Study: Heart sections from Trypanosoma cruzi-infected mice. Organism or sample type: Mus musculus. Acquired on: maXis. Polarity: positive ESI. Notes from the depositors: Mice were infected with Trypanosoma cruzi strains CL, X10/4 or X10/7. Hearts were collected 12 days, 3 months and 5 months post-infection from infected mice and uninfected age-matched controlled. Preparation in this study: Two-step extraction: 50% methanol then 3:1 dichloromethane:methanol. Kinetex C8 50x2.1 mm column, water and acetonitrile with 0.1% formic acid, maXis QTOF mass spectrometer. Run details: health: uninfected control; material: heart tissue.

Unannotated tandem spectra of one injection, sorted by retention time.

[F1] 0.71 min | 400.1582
#;mz;norm. int.
1;81.033;40
2;90.055;431
3;91.058;42
4;103.041;55
5;119.033;47
6;127.028;47
7;132.077;1000
8;136.061;132
9;137.047;640
10;154.941;84
11;168.114;40
12;170.992;43
13;192.985;44
14;208.970;84
15;226.940;62
16;246.999;82
17;254.883;49
18;275.057;40
19;290.855;48

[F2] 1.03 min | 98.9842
#;mz;norm. int.
1;80.979;157
2;93.016;55
3;98.986;1000

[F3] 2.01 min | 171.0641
#;mz;norm. int.
1;76.022;139
2;84.960;1000
3;88.952;63
4;119.002;139
5;149.017;95
6;152.900;159
7;165.004;135

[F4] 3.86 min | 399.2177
#;mz;norm. int.
1;74.936;128
2;79.055;195
3;93.070;178
4;95.085;237
5;97.064;106
6;109.101;136
7;119.081;100
8;121.069;100
9;133.067;114
10;136.929;97
11;141.070;117
12;142.124;103
13;158.981;111
14;159.005;214
15;159.078;139
16;177.091;111
17;213.158;109
18;220.950;106
19;256.958;123
20;261.188;145
21;263.200;134
22;279.093;106
23;293.196;123
24;312.165;109
25;313.181;198
26;379.208;117
27;397.234;148
28;399.217;1000

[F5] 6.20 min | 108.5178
#;mz;norm. int.
1;88.004;432
2;93.056;136
3;97.009;1000

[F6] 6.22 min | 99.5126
#;mz;norm. int.
1;86.939;183
2;87.937;143
3;88.008;286
4;92.949;206
5;97.009;1000
6;97.129;91

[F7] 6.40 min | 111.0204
#;mz;norm. int.
1;78.000;141
2;78.998;48
3;87.004;644
4;88.003;432
5;89.003;213
6;90.948;145
7;92.952;63
8;93.003;95
9;96.011;516
10;97.011;1000
11;98.007;85
12;98.950;69
13;99.948;87
14;101.948;41
15;102.953;59
16;105.010;63
17;105.956;61
18;106.014;289
19;108.958;59

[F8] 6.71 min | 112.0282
#;mz;norm. int.
1;78.995;158
2;88.003;144
3;88.950;86
4;89.001;201
5;89.940;148
6;90.947;790
7;91.923;86
8;93.019;479
9;93.952;201
10;97.010;493
11;98.006;1000
12;98.947;201
13;100.943;158
14;102.957;96
15;103.945;158
16;104.950;148
17;106.017;321
18;106.962;144
19;107.012;167
20;108.956;96
